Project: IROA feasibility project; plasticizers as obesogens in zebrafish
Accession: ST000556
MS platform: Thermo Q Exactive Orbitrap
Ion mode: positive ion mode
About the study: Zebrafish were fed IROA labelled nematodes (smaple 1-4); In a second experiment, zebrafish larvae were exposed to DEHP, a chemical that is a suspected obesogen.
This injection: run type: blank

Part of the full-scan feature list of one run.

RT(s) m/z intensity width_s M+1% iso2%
825 345.167 2.0e4 3 - -
825 263.163 1.9e4 3 - -
826 83.041 2.3e4 20 - -
826 79.018 6.3e4 2 - -
826 82.022 2.6e4 4 - -
826 293.209 1.8e4 7 - -
827 117.070 4.5e4 3 - -
827 101.060 2.1e4 3 - -
827 241.235 1.9e4 13 - -
827 255.232 4.2e4 3 - -
827 90.507 3.9e4 13 - -
827 79.018 6.6e4 2 - -
827 84.058 4.0e4 24 - -
827 297.242 3.0e4 5 - -
827 338.229 2.5e4 3 - -
828 82.022 2.4e4 1 - -
828 319.223 2.1e4 5 - -
828 214.216 1.8e4 3 - -
828 257.190 1.6e4 5 - -
828 356.184 3.0e4 3 - -
828 325.144 1.2e5 2 22 -
828 370.201 8.6e4 2 24 -
828 197.095 8.2e4 3 17 -
828 363.099 2.9e4 2 - -
828 267.194 3.6e4 3 20 -
828 297.111 1.7e4 2 - -
829 221.117 6.9e4 3 17 -
829 277.178 4.1e4 3 - -
829 294.205 1.7e4 2 - -
830 89.506 4.7e4 1 - -
830 79.018 6.2e4 2 - -
830 110.522 4.7e4 25 - -
830 125.060 3.9e4 3 - -
830 258.242 3.7e4 3 - -
831 219.174 9.6e4 3 15 -
831 271.227 5.7e4 3 22 -
831 237.184 5.7e4 3 18 -
831 260.200 4.3e4 3 24 -
831 163.112 2.7e4 3 - -
831 89.506 5.0e4 2 - -
831 82.022 2.2e4 5 - -
832 444.331 2.8e4 2 28 -
832 210.167 1.7e4 3 - -
832 79.018 6.6e4 1 - -
832 437.193 1.9e4 29 - -
832 410.348 1.8e4 8 - -
832 397.292 1.6e4 3 - -
833 89.506 4.8e4 1 - -
833 357.299 2.3e4 3 - -
834 90.507 3.8e4 4 - -
834 193.158 3.6e4 3 - -
834 349.294 1.6e4 7 - -
834 445.254 1.1e5 3 27 -
834 234.546 3.2e4 3 36 -
834 355.068 2.9e4 3 36 -
834 429.064 2.0e4 3 32 -
834 406.267 1.6e4 3 - -
834 223.063 1.3e5 3 - -
834 190.071 9.4e4 3 - -
834 167.055 9.1e4 3 - -
834 406.139 7.9e4 3 34 18
834 427.068 7.6e4 3 - -
834 149.045 6.5e4 3 - -
834 224.063 2.5e4 2 - -
834 281.050 1.6e4 3 - -
835 428.066 2.6e4 3 - -
835 405.263 6.3e4 3 - -
835 420.155 4.9e4 3 34 26
835 266.150 4.0e4 3 24 -
835 83.056 2.5e4 10 - -
835 79.018 5.7e4 3 - -
835 281.247 3.5e4 3 - -
835 321.239 3.0e4 3 - -
835 400.306 2.9e4 2 27 -
835 108.518 2.7e4 104 - -
835 299.257 2.2e4 4 - -
836 221.153 4.1e4 2 - -
836 271.227 4.0e4 3 20 -
836 243.135 3.0e4 3 - -
836 315.252 2.4e4 3 - -
836 89.506 4.7e4 7 - -
836 235.168 2.9e4 4 - -
836 498.400 1.7e4 3 - -
838 156.600 2.2e4 35 - -
838 83.041 2.7e4 19 - -
838 82.022 2.1e4 7 - -
838 255.232 6.3e4 3 20 -
838 322.293 6.1e4 4 21 -
838 327.250 6.0e4 3 21 -
838 237.184 5.5e4 3 14 -
838 305.267 5.5e4 7 20 -
839 272.257 4.1e4 3 17 -
839 361.234 1.8e4 3 - -
839 356.279 1.8e4 3 - -
839 349.270 1.7e4 3 - -
840 225.221 4.2e4 7 - -
840 90.507 3.4e4 4 - -
840 258.242 3.1e4 4 - -
840 454.375 2.9e4 3 - -
841 342.170 1.8e4 2 - -
842 263.197 1.9e4 7 - -
842 84.058 3.6e4 3 - -
842 705.209 1.8e4 13 - -
842 207.137 1.8e4 3 - -
842 271.227 4.9e4 3 26 -
842 89.506 4.0e4 2 - -
842 709.168 2.6e4 18 - -
843 702.212 7.0e4 15 - -
843 90.507 3.2e4 4 - -
843 191.086 2.6e4 3 - -
843 83.056 2.4e4 4 - -
844 84.058 4.0e4 4 - -
844 197.153 3.8e4 4 - -
844 708.167 3.6e4 16 - -
844 283.149 1.8e4 2 - -
844 685.436 1.7e4 22 - -
844 678.479 1.7e4 5 - -
844 410.348 8.0e4 3 25 -
844 703.215 4.7e4 17 - -
844 415.303 3.0e4 3 - -
844 393.319 1.9e4 2 - -
844 153.091 1.2e5 3 11 -
844 89.506 4.6e4 2 - -
844 317.209 3.4e4 3 23 -
844 229.085 2.9e4 3 - -
844 82.022 1.7e4 3 - -
845 90.507 3.5e4 5 - -
845 327.076 5.8e4 3 22 -
845 83.040 2.6e4 7 - -
845 707.166 4.9e4 19 - -
845 89.506 4.0e4 3 - -
845 83.056 2.8e4 2 - -
845 200.201 2.5e4 3 - -
845 169.159 2.2e4 38 - -
846 335.217 2.4e4 11 - -
846 293.174 2.6e4 10 - -
847 207.174 3.2e4 3 - -
848 258.279 2.7e4 4 - -
848 634.450 2.0e4 4 - -
848 267.232 1.8e4 11 - -
848 295.226 4.4e4 4 - -
848 704.210 3.8e4 15 - -
848 278.268 2.6e4 3 - -
848 83.056 2.6e4 4 - -
849 349.294 1.1e5 3 21 -
849 261.242 1.1e5 3 14 -
849 371.277 9.1e4 3 21 -
849 121.086 2.3e4 3 - -
849 445.253 1.8e4 4 - -
849 330.264 1.6e4 15 - -
849 300.289 5.2e4 4 20 -
850 385.201 5.0e4 3 21 -
850 271.227 3.9e4 3 - -
850 325.236 2.6e4 3 - -
850 256.263 3.2e4 4 - -
850 272.294 3.2e4 5 - -
850 83.056 2.3e4 2 - -
851 199.169 9.3e4 3 14 -
851 79.018 4.6e4 3 - -
851 181.159 3.4e4 3 - -
851 590.427 2.5e4 5 - -
851 316.320 7.2e4 4 22 -
852 142.948 3.1e4 179 - -
852 255.232 8.6e4 3 16 -
852 335.234 6.9e4 3 19 -
852 163.075 4.0e4 2 - -
852 219.606 3.6e4 2 33 -
852 340.188 3.5e4 3 23 -
852 265.178 1.9e4 3 - -
852 336.215 6.9e4 2 - -
852 175.112 4.3e4 2 - -
852 181.086 3.6e4 2 - -
852 121.065 2.2e4 2 - -
852 199.093 1.9e4 2 - -
852 179.107 1.7e4 6 - -
852 306.205 6.7e4 2 21 -
852 320.220 5.5e4 2 17 -
852 262.143 3.8e4 2 - -
852 165.054 3.0e4 2 - -
852 237.221 1.9e4 4 - -
853 337.211 6.9e4 3 - -
853 208.098 2.4e4 3 - -
853 350.325 1.7e4 3 - -
853 198.601 2.4e4 2 - -
854 213.185 6.7e4 4 - -
854 207.174 3.1e4 3 - -
854 83.041 2.9e4 21 - -
854 383.204 2.3e4 3 - -
854 272.257 1.8e4 4 - -
855 89.506 4.1e4 7 - -
855 259.189 3.1e4 3 - -
855 281.171 2.4e4 3 - -
855 335.217 2.2e4 7 - -
855 441.224 1.6e4 2 - -
855 546.400 3.9e4 4 30 -
856 365.194 2.2e4 3 - -
856 83.056 2.5e4 5 - -
856 283.262 1.2e5 2 18 -
856 325.236 3.3e4 3 - -
857 110.522 3.6e4 20 - -
